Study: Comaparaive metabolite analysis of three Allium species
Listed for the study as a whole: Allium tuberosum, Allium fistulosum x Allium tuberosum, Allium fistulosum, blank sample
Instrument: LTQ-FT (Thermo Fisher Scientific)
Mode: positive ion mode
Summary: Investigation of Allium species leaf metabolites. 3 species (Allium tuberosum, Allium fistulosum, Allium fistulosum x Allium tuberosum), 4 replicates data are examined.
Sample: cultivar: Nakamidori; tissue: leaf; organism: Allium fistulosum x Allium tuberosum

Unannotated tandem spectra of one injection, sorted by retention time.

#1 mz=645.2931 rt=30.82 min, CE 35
dominant [33-100%] | 613.1495
intermediate [8-33%] | 492.2581
minor [0-8%] | 522.1624, 460.2191, 595.1649, 480.2374, 448.0767, 490.1577, 627.3322, 416.1052

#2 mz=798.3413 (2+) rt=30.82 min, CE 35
dominant [33-100%] | 767.1046, 781.8126, 780.3878, 792.5118
intermediate [8-33%] | 768.8027, 712.3674, 572.4206, 717.1765, 774.8080, 737.2895

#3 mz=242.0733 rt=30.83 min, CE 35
dominant [33-100%] | 224.0948, 201.0592
intermediate [8-33%] | 232.9124, 204.0159, 228.2840, 234.1536, 183.9161, 214.0925, 212.1847, 182.8082

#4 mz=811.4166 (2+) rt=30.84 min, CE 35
dominant [33-100%] | 736.6235, 680.0968
intermediate [8-33%] | 737.6529, 1164.5873, 788.1172, 1165.5588, 666.0478, 681.0450, 722.9863, 1065.5383

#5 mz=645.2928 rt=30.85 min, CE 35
dominant [33-100%] | 613.1374, 492.1446
minor [0-8%] | 460.1514, 480.1031, 522.2068, 595.1411, 490.2271, 448.2388, 627.2294, 416.2512

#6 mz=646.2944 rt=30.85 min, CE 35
dominant [33-100%] | 613.1724, 614.2079
intermediate [8-33%] | 492.1356, 493.1501
minor [0-8%] | 522.1392, 480.1104, 460.1996, 448.2821, 490.2406, 595.1461

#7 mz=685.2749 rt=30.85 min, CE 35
dominant [33-100%] | 509.2176
intermediate [8-33%] | 518.2021, 492.2051
minor [0-8%] | 342.1674, 667.2769, 535.1329, 543.2371, 561.1964, 359.2415, 316.2357

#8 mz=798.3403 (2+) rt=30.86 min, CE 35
dominant [33-100%] | 767.1326, 780.0738, 782.2467, 781.5377, 699.2516
intermediate [8-33%] | 883.9901, 737.1038, 585.8090, 632.0064, 751.9620

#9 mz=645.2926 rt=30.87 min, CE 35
dominant [33-100%] | 613.0961, 492.2413
minor [0-8%] | 480.2136, 595.2325, 460.2213, 448.1478, 522.1868, 627.2983, 490.1322, 416.2280

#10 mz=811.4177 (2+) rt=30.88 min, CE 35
dominant [33-100%] | 736.5704
intermediate [8-33%] | 679.8579, 680.5512, 737.4730, 1164.5242, 722.6760, 788.6866, 666.0602, 787.8000, 1165.5300

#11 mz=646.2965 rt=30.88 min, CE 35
dominant [33-100%] | 613.1804, 614.1933
intermediate [8-33%] | 492.1380, 493.2548
minor [0-8%] | 480.1640, 522.2226, 460.1910, 595.2023, 448.1932, 627.1572

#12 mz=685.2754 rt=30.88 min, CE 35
dominant [33-100%] | 509.1875
intermediate [8-33%] | 518.1835, 492.1130
minor [0-8%] | 342.1935, 667.1755, 561.2455, 535.1849, 359.2167, 368.1318, 316.1999

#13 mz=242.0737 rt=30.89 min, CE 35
dominant [33-100%] | 224.1962, 201.0487, 221.1800, 204.0732
intermediate [8-33%] | 224.9704, 221.7978, 219.1164, 172.1248, 230.1688, 169.1183

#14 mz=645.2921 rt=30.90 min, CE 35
dominant [33-100%] | 613.1592, 492.2036
minor [0-8%] | 480.2055, 460.1358, 522.1247, 595.1385, 448.1433, 627.2720, 490.2235, 416.2328

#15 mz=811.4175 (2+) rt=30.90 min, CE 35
dominant [33-100%] | 736.5925, 680.0396
intermediate [8-33%] | 788.1275, 1164.5588, 737.5411, 666.0270, 722.6266, 1165.6086, 793.2684, 680.9745

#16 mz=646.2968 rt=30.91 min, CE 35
dominant [33-100%] | 613.1849, 614.1959, 492.1228
intermediate [8-33%] | 493.1506
minor [0-8%] | 480.2093, 460.2051, 522.1667, 627.1606, 523.1820, 595.2255

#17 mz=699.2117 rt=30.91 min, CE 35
dominant [33-100%] | 667.1102
minor [0-8%] | 576.1232, 546.2421, 534.1342, 544.0861, 639.2853, 681.2702

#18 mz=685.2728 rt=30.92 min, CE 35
dominant [33-100%] | 509.1966, 518.1756
intermediate [8-33%] | 342.1367
minor [0-8%] | 492.3488, 667.2352, 561.2059, 325.2242, 491.7366, 359.2820, 316.1433

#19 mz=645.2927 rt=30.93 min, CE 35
dominant [33-100%] | 613.1411, 492.1348
intermediate [8-33%] | 480.1949
minor [0-8%] | 460.1661, 627.1382, 595.1237, 448.2253, 522.1078, 490.1391, 416.1985

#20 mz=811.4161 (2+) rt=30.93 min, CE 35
dominant [33-100%] | 736.5861, 680.0944
intermediate [8-33%] | 737.5612, 1164.5533, 788.6018, 722.6700, 666.0478, 1165.5509, 787.8547, 680.8951

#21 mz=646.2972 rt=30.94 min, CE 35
dominant [33-100%] | 613.1889, 614.1577, 492.1076, 493.2055
intermediate [8-33%] | 480.1425
minor [0-8%] | 460.1518, 628.1588, 522.1355, 481.1270, 627.1918

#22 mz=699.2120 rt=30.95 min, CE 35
dominant [33-100%] | 667.0841
minor [0-8%] | 546.0374, 576.0544, 534.1954, 671.2586, 639.2211, 681.0826

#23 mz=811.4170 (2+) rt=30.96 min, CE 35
dominant [33-100%] | 736.5967, 680.0792
intermediate [8-33%] | 788.1211, 737.4991, 1164.5571, 722.6635, 1165.5210, 681.1262, 666.5034
minor [0-8%] | 793.2115

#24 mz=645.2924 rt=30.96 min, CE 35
dominant [33-100%] | 613.1259, 492.2554
intermediate [8-33%] | 480.1017
minor [0-8%] | 627.1813, 460.2217, 595.1949, 448.1570, 522.1852, 490.3018, 416.1357

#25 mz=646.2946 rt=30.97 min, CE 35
dominant [33-100%] | 613.1567, 492.1273, 614.1672, 493.1626
intermediate [8-33%] | 480.1050, 627.1789
minor [0-8%] | 481.2054, 628.3040, 460.1675, 522.1680

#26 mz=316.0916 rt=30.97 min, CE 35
dominant [33-100%] | 298.1785, 287.9304, 260.9578, 274.9665
intermediate [8-33%] | 285.8398, 273.0480, 272.2321, 227.1714, 255.1942, 301.9924

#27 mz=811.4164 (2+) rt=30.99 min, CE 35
dominant [33-100%] | 736.5805, 680.0831
intermediate [8-33%] | 737.5256, 1164.5294, 666.1082, 788.5714, 722.6432, 1165.5854, 787.8641, 681.0457

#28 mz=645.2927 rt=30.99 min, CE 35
dominant [33-100%] | 492.1131, 613.1398
intermediate [8-33%] | 480.1947, 627.2238
minor [0-8%] | 460.2189, 595.2314, 522.0910, 369.1866, 448.1674, 524.2176

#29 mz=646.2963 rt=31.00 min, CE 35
dominant [33-100%] | 492.1879, 613.1594, 614.2369, 493.1954
intermediate [8-33%] | 480.1931, 481.2182, 627.2366, 628.1856
minor [0-8%] | 460.2234, 596.2233

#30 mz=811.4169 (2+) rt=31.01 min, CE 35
dominant [33-100%] | 736.5951, 680.0309
intermediate [8-33%] | 788.1196, 737.5477, 722.6346, 1164.5667, 666.0587, 793.7027, 1165.5994, 680.9987
